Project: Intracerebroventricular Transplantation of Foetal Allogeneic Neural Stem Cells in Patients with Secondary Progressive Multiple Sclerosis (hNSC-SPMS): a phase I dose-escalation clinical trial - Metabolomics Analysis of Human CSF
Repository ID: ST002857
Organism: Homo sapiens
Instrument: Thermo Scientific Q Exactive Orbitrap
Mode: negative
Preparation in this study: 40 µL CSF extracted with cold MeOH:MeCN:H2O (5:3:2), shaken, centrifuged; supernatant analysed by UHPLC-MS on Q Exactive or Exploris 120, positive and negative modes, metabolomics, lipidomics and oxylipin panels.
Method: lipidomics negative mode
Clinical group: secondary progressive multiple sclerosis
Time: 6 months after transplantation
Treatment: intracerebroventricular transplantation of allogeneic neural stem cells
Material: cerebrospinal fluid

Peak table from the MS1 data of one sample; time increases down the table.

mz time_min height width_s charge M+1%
678.5062 0.20 8.8e5 6 - -
798.4180 0.20 8.8e5 6 - -
135.0288 0.20 8.3e5 8 - -
676.5092 0.20 7.9e5 6 1 29
330.7541 0.20 7.5e5 6 - -
440.6802 0.20 7.1e5 6 - -
498.6390 0.20 7.0e5 6 - -
736.4651 0.20 6.6e5 6 - -
680.5035 0.20 6.4e5 6 - -
448.6684 0.20 6.0e5 6 - -
790.4297 0.20 5.9e5 6 - -
145.0609 0.20 5.9e5 11 - -
734.4680 0.20 5.8e5 6 - -
616.5534 0.20 5.7e5 6 - -
556.5975 0.20 5.7e5 6 - -
388.7128 0.20 5.3e5 6 - -
622.5445 0.20 5.2e5 6 - -
738.4621 0.20 5.1e5 6 - -
800.4149 0.20 4.6e5 5 - -
1028.2560 0.20 4.2e5 6 - -
566.5827 0.20 4.2e5 6 - -
674.5120 0.20 3.9e5 6 - -
382.7216 0.20 3.8e5 6 - -
970.2971 0.20 3.8e5 5 - -
852.3824 0.20 3.6e5 6 - -
968.2996 0.20 3.5e5 5 - -
1030.2529 0.20 3.4e5 5 - -
854.3793 0.20 3.2e5 5 - -
274.7925 0.20 3.2e5 8 - -
1026.2587 0.20 3.1e5 6 - -
740.4593 0.20 3.1e5 5 - -
682.5004 0.20 2.9e5 5 - -
576.5657 0.20 2.9e5 6 - -
972.2938 0.20 2.8e5 6 - -
508.6240 0.20 2.8e5 6 - -
1032.2499 0.20 2.6e5 5 - -
649.5273 0.20 2.6e5 5 - -
810.3977 0.20 2.6e5 6 - -
732.4708 0.20 2.6e5 5 - -
648.5286 0.20 2.5e5 5 - -
590.5697 0.20 2.5e5 5 - -
808.4008 0.20 2.5e5 5 - -
189.0399 0.20 2.4e5 8 - -
912.3379 0.20 2.4e5 5 - -
791.4656 0.20 2.3e5 5 - -
624.5413 0.20 2.2e5 5 - -
578.5628 0.20 2.1e5 6 - -
856.3761 0.20 2.0e5 5 - -
802.4121 0.20 2.0e5 5 - -
214.8361 0.20 2.0e5 6 - -
332.7510 0.20 1.7e5 6 - -
175.0241 0.20 1.7e5 6 - -
914.3346 0.20 1.6e5 5 - -
814.3918 0.20 1.5e5 5 - -
458.6516 0.20 1.5e5 5 - -
390.7099 0.20 1.5e5 5 - -
614.5553 0.20 1.5e5 5 - -
684.4975 0.20 1.4e5 5 - -
195.0505 0.20 1.4e5 6 - -
234.8593 0.20 1.3e5 6 - -
1318.0501 0.20 1.3e5 5 - -
173.0084 0.20 1.2e5 6 - -
497.0935 0.22 3.9e5 11 1 35
582.6393 0.22 3.4e5 8 - -
516.6097 0.22 1.8e5 6 - -
286.7724 0.22 1.2e5 6 - -
150.8856 0.24 1.1e6 8 - -
352.8014 0.24 3.7e5 9 - -
528.6745 0.24 2.9e5 8 - -
192.9880 0.24 2.6e5 9 - -
167.0203 0.24 2.6e5 8 - -
518.6069 0.24 2.0e5 6 - -
544.6225 0.24 1.3e5 6 - -
540.6284 0.24 1.3e5 5 - -
530.6720 0.24 1.3e5 6 - -
424.7113 0.24 1.2e5 5 - -
215.0325 0.26 7.9e6 9 1 7
292.8458 0.26 3.3e6 9 - -
314.8933 0.26 2.8e6 9 1 4
290.8488 0.26 2.5e6 9 - -
294.8427 0.26 1.5e6 9 - -
234.8867 0.26 1.1e6 9 - -
396.8962 0.26 1.1e6 10 1 8
232.8897 0.26 1.1e6 9 - -
318.8872 0.26 8.9e5 9 - -
514.8107 0.26 8.3e5 9 - -
374.8489 0.26 8.2e5 9 - -
146.9821 0.26 7.9e5 9 - -
456.8522 0.26 7.1e5 9 - -
490.7663 0.26 7.1e5 8 - -
350.8044 0.26 6.1e5 9 - -
596.8142 0.26 6.1e5 8 - -
572.7695 0.26 5.9e5 9 - -
372.8518 0.26 5.8e5 9 - -
516.8077 0.26 5.6e5 9 - -
454.8552 0.26 5.6e5 9 - -
492.7633 0.26 5.6e5 8 - -
548.7250 0.26 5.3e5 8 - -
466.7217 0.26 5.2e5 8 - -
468.7187 0.26 5.2e5 8 - -
630.7285 0.26 5.2e5 8 - -
606.6839 0.26 5.1e5 8 - -
550.7221 0.26 5.1e5 8 - -
512.8136 0.26 5.0e5 8 - -
574.7666 0.26 4.9e5 8 - -
632.7256 0.26 4.8e5 6 - -
584.6362 0.26 4.8e5 8 - -
654.7730 0.26 4.8e5 8 - -
432.8075 0.26 4.7e5 9 - -
250.8350 0.26 4.6e5 9 - -
526.6774 0.26 4.6e5 8 - -
203.0200 0.26 4.6e5 9 - -
376.8459 0.26 4.3e5 9 - -
524.6804 0.26 4.2e5 8 - -
598.8113 0.26 4.0e5 8 - -
236.8838 0.26 3.9e5 9 - -
656.7702 0.26 3.9e5 8 - -
594.8172 0.26 3.8e5 8 - -
154.8797 0.26 3.7e5 8 - -
296.8398 0.26 3.6e5 9 - -
348.8073 0.26 3.6e5 8 - -
488.7693 0.26 3.5e5 9 - -
248.8379 0.26 3.5e5 8 - -
610.6780 0.26 3.4e5 6 - -
570.7724 0.26 3.3e5 8 3 59
458.8492 0.26 3.3e5 8 - -
400.8902 0.26 3.1e5 9 - -
176.9274 0.26 3.1e5 10 - -
434.8046 0.26 3.1e5 8 - -
470.7158 0.26 3.0e5 6 - -
736.7764 0.26 3.0e5 8 - -
680.8148 0.26 2.9e5 8 - -
430.8105 0.26 2.9e5 9 - -
628.7314 0.26 2.8e5 6 - -
552.7196 0.26 2.7e5 8 - -
714.7287 0.26 2.7e5 6 - -
408.7630 0.26 2.6e5 8 - -
148.9791 0.26 2.6e5 8 - -
464.7245 0.26 2.5e5 8 - -
252.8321 0.26 2.5e5 8 - -
652.7760 0.26 2.5e5 8 - -
546.7279 0.26 2.5e5 6 - -
410.7602 0.26 2.4e5 8 - -
634.7233 0.26 2.4e5 8 - -
494.7607 0.26 2.4e5 8 - -
322.8563 0.26 2.3e5 6 - -
690.6842 0.26 2.3e5 6 - -
576.7645 0.26 2.2e5 8 - -
550.6387 0.26 2.2e5 8 - -
712.7319 0.26 2.2e5 6 - -
320.8591 0.26 2.0e5 6 - -
666.6398 0.26 2.0e5 5 - -
217.0480 0.26 1.9e5 9 - -
604.6867 0.26 1.9e5 6 - -
406.7658 0.26 1.9e5 6 - -
518.8053 0.26 1.9e5 8 - -
572.6864 0.26 1.9e5 6 - -
548.6421 0.26 1.8e5 6 - -
344.9038 0.26 1.8e5 6 - -
542.6257 0.26 1.7e5 5 - -
658.7678 0.26 1.7e5 8 - -
688.6873 0.26 1.7e5 6 - -
588.6306 0.26 1.7e5 5 - -
284.7752 0.26 1.7e5 6 - -
522.6832 0.26 1.6e5 5 - -
574.6837 0.26 1.6e5 8 - -
368.9481 0.26 1.6e5 8 - -
346.9006 0.26 1.6e5 6 - -
612.6757 0.26 1.6e5 6 - -
818.4699 0.26 1.6e5 5 - -
692.6826 0.26 1.4e5 6 - -
580.6423 0.26 1.4e5 5 - -
286.9451 0.26 1.3e5 6 - -
668.6375 0.26 1.3e5 6 - -
552.6361 0.26 1.3e5 6 - -
573.1092 0.26 1.3e5 11 - -
205.0172 0.26 1.3e5 9 - -
664.6427 0.26 1.3e5 5 - -
370.9451 0.26 1.2e5 5 - -
716.7264 0.26 1.2e5 6 - -
748.6429 0.26 1.2e5 5 - -
448.7559 0.26 1.2e5 6 - -
338.9376 0.28 3.0e6 11 1 8
256.9344 0.28 1.7e6 10 - -
420.9409 0.28 1.6e6 10 1 8
258.9315 0.28 1.1e6 10 - -
478.8996 0.28 8.5e5 9 - -
538.8553 0.28 8.2e5 9 - -
560.9028 0.28 8.2e5 9 1 12
480.8965 0.28 7.8e5 10 - -
536.8583 0.28 6.7e5 9 - -
620.8586 0.28 6.2e5 9 - -
618.8617 0.28 4.6e5 9 - -
678.8173 0.28 4.2e5 8 - -
174.9303 0.28 4.1e5 10 - -
540.8525 0.28 4.0e5 8 - -
702.8620 0.28 3.9e5 9 - -
274.8798 0.28 3.4e5 9 - -
700.8651 0.28 3.4e5 9 - -
342.9316 0.28 3.1e5 9 - -
676.8204 0.28 3.1e5 8 - -
622.8558 0.28 2.8e5 9 - -
760.8209 0.28 2.7e5 9 - -
564.8970 0.28 2.7e5 9 - -
482.8934 0.28 2.3e5 9 - -
738.7735 0.28 2.3e5 6 - -
596.7310 0.28 2.2e5 8 - -
499.0904 0.28 2.2e5 10 1 40
704.8595 0.28 1.9e5 8 - -
260.9286 0.28 1.9e5 9 - -
424.9346 0.28 1.8e5 10 - -
598.7282 0.28 1.7e5 6 - -
758.8238 0.28 1.7e5 8 - -
600.8093 0.28 1.6e5 9 - -
392.9930 0.28 1.6e5 10 - -
734.7792 0.28 1.4e5 6 - -
472.8000 0.28 1.4e5 6 - -
414.8415 0.28 1.3e5 6 - -
818.7796 0.28 1.2e5 6 - -
478.8162 0.28 1.2e5 6 - -
310.9898 0.28 1.2e5 9 - -
362.9822 0.31 3.9e6 11 1 9
280.9789 0.31 3.1e6 11 1 7
502.9442 0.31 1.2e6 10 1 12
198.9751 0.31 1.1e6 12 - -
584.9474 0.31 1.1e6 10 1 11
269.0883 0.31 8.8e5 5 - -
179.0555 0.31 7.4e5 10 - -
666.9507 0.31 6.3e5 9 1 16
296.9270 0.31 5.7e5 11 - -
642.9062 0.31 5.5e5 10 - -
644.9034 0.31 4.9e5 10 - -
272.8826 0.31 4.3e5 9 - -
298.9241 0.31 4.2e5 11 - -
460.9337 0.31 4.1e5 9 - -
378.9303 0.31 3.6e5 10 - -
200.9721 0.31 3.5e5 12 - -
644.8201 0.31 3.1e5 9 - -
724.9095 0.31 3.0e5 10 - -
620.7756 0.31 2.9e5 8 - -
726.9069 0.31 2.9e5 10 - -
642.8232 0.31 2.7e5 8 - -
201.0378 0.31 2.7e5 4 - -
562.8165 0.31 2.6e5 9 - -
462.9305 0.31 2.5e5 9 - -
436.8889 0.31 2.5e5 8 - -
784.8651 0.31 2.3e5 9 - -
726.8237 0.31 2.2e5 8 - -
380.9273 0.31 2.2e5 10 - -
520.8891 0.31 2.2e5 8 - -
518.8922 0.31 2.2e5 9 - -
438.8860 0.31 2.2e5 9 - -
646.9004 0.31 1.9e5 9 - -
496.8447 0.31 1.9e5 8 - -
784.7827 0.31 1.8e5 6 - -
618.7785 0.31 1.8e5 8 - -
808.9099 0.31 1.8e5 8 - -
702.7791 0.31 1.8e5 8 - -
646.8171 0.31 1.8e5 9 - -
560.8195 0.31 1.7e5 9 - -
762.8176 0.31 1.7e5 8 - -
724.8265 0.31 1.7e5 9 - -
356.8830 0.31 1.7e5 9 - -
678.7344 0.31 1.6e5 6 - -
538.7722 0.31 1.6e5 8 - -
494.8476 0.31 1.6e5 8 - -
782.8679 0.31 1.6e5 9 - -
622.7723 0.31 1.6e5 8 - -
542.8516 0.31 1.5e5 11 - -
354.8857 0.31 1.5e5 10 - -
594.7342 0.31 1.4e5 6 - -
700.7828 0.31 1.4e5 8 - -
540.7694 0.31 1.3e5 6 - -
682.8125 0.31 1.3e5 8 - -
161.0448 0.31 1.3e5 9 - -
348.9665 0.31 1.3e5 11 - -
680.7320 0.31 1.3e5 6 - -
480.8134 0.31 1.3e5 9 - -
276.8765 0.31 1.2e5 9 - -
422.8548 0.31 1.2e5 10 - -
728.9040 0.31 1.2e5 8 - -
760.7384 0.31 1.2e5 6 - -
704.7763 0.31 1.2e5 5 - -
444.9853 0.33 2.3e6 11 1 13
526.9884 0.33 1.8e6 9 1 15
608.9919 0.33 1.2e6 7 1 18
320.9715 0.33 9.1e5 8 - -
171.0267 0.33 7.2e5 10 - -
181.0712 0.33 4.6e5 6 - -
584.8641 0.33 3.6e5 7 - -
586.8612 0.33 3.2e5 7 - -
748.9538 0.33 3.1e5 7 - -
668.8648 0.33 3.1e5 9 - -
666.8679 0.33 3.1e5 7 - -
227.0648 0.33 3.0e5 12 - -
528.9022 0.33 2.9e5 8 - -
542.9366 0.33 2.6e5 7 - -
417.0374 0.33 2.6e5 7 - -
748.8715 0.33 2.5e5 6 - -
335.0343 0.33 2.4e5 6 - -
502.8610 0.33 2.2e5 9 - -
504.8580 0.33 2.1e5 10 - -
750.8681 0.33 2.1e5 9 - -
750.9510 0.33 2.0e5 7 - -
499.0406 0.33 2.0e5 4 - -
830.9573 0.33 2.0e5 10 - -
238.9680 0.33 1.9e5 9 - -
830.8742 0.33 1.9e5 6 - -
808.8279 0.33 1.7e5 5 - -
544.9337 0.33 1.6e5 10 - -
806.9126 0.33 1.5e5 9 - -
624.8555 0.33 1.5e5 10 - -
253.0307 0.33 1.4e5 8 - -
151.0603 0.33 1.3e5 4 - -
564.8139 0.33 1.2e5 8 - -
890.8300 0.33 1.2e5 5 - -
600.9212 0.33 1.2e5 5 - -
340.8514 0.33 1.2e5 11 - -
141.0159 0.35 1.3e7 9 1 4
305.0234 0.35 8.0e6 7 1 9
387.0266 0.35 7.7e6 7 1 11
469.0296 0.35 4.5e6 7 1 12
223.0200 0.35 4.1e6 8 1 6
551.0329 0.35 3.0e6 7 1 15
633.0362 0.35 1.8e6 6 1 14
345.0159 0.35 1.7e6 8 1 8
427.0189 0.35 1.1e6 8 1 13
509.0220 0.35 1.0e6 7 1 14
715.0395 0.35 8.8e5 6 1 19
550.9498 0.35 8.3e5 7 1 16
632.9530 0.35 8.2e5 6 1 14
690.9951 0.35 7.9e5 6 1 16
402.9746 0.35 6.7e5 8 1 10
468.9464 0.35 6.2e5 8 1 12
484.9778 0.35 5.9e5 7 - -
263.0127 0.35 5.7e5 9 - -
608.9088 0.35 5.7e5 7 1 12
690.9122 0.35 5.4e5 6 - -
796.9596 0.35 4.6e5 6 - -
526.9053 0.35 4.4e5 8 - -
797.0424 0.35 3.9e5 6 - -
591.0255 0.35 3.6e5 7 1 19
772.9982 0.35 3.5e5 6 - -
772.9159 0.35 3.4e5 7 - -
362.8989 0.35 3.4e5 8 - -
566.9809 0.35 3.2e5 7 - -
878.9628 0.35 3.0e5 5 - -
322.9684 0.35 2.8e5 9 - -
692.9091 0.35 2.8e5 7 - -
291.0078 0.35 2.8e5 9 - -
854.9187 0.35 2.6e5 5 - -
567.0065 0.35 2.2e5 7 - -
855.0013 0.35 2.2e5 5 - -
774.9125 0.35 2.2e5 5 - -
364.8956 0.35 2.0e5 8 - -
566.8975 0.35 2.0e5 7 - -
648.9004 0.35 2.0e5 5 - -
485.0036 0.35 1.9e5 7 - -
446.8991 0.35 1.9e5 8 - -
280.8956 0.35 1.8e5 11 - -
455.0141 0.35 1.8e5 7 - -
486.9744 0.35 1.8e5 11 - -
649.0101 0.35 1.7e5 6 - -
856.9162 0.35 1.7e5 4 - -
960.9653 0.35 1.6e5 5 - -
542.9622 0.35 1.6e5 11 - -
879.0454 0.35 1.6e5 5 - -
832.9553 0.35 1.6e5 5 - -
537.0171 0.35 1.5e5 7 - -
798.9574 0.35 1.5e5 5 - -
936.9216 0.35 1.5e5 5 - -
730.9027 0.35 1.4e5 5 - -
624.9655 0.35 1.3e5 6 - -
774.9960 0.35 1.3e5 5 - -
568.8952 0.35 1.3e5 5 - -
673.0288 0.35 1.2e5 4 - -
410.9876 0.37 1.3e6 7 1 10
574.9941 0.37 1.0e6 7 1 15
492.9909 0.37 8.7e5 7 1 13
656.9975 0.37 8.4e5 7 1 18
714.9563 0.37 6.6e5 6 1 14
739.0008 0.37 5.6e5 7 1 23
821.0040 0.37 3.4e5 5 1 27
614.9866 0.37 3.0e5 6 - -
590.9421 0.37 2.6e5 7 - -
388.9401 0.37 2.5e5 8 - -
373.0108 0.37 2.5e5 9 - -
672.9451 0.37 2.4e5 7 - -
181.0087 0.37 2.3e5 9 - -
508.9389 0.37 2.2e5 7 - -
903.0070 0.37 2.1e5 5 - -
403.0003 0.37 1.9e5 7 - -
696.9899 0.37 1.8e5 6 - -
648.9268 0.37 1.5e5 5 - -
754.9467 0.37 1.5e5 5 - -
426.9358 0.37 1.4e5 6 - -
306.9372 0.37 1.3e5 7 - -
672.9714 0.37 1.3e5 5 - -
484.8944 0.37 1.2e5 6 - -
778.9929 0.37 1.2e5 4 - -
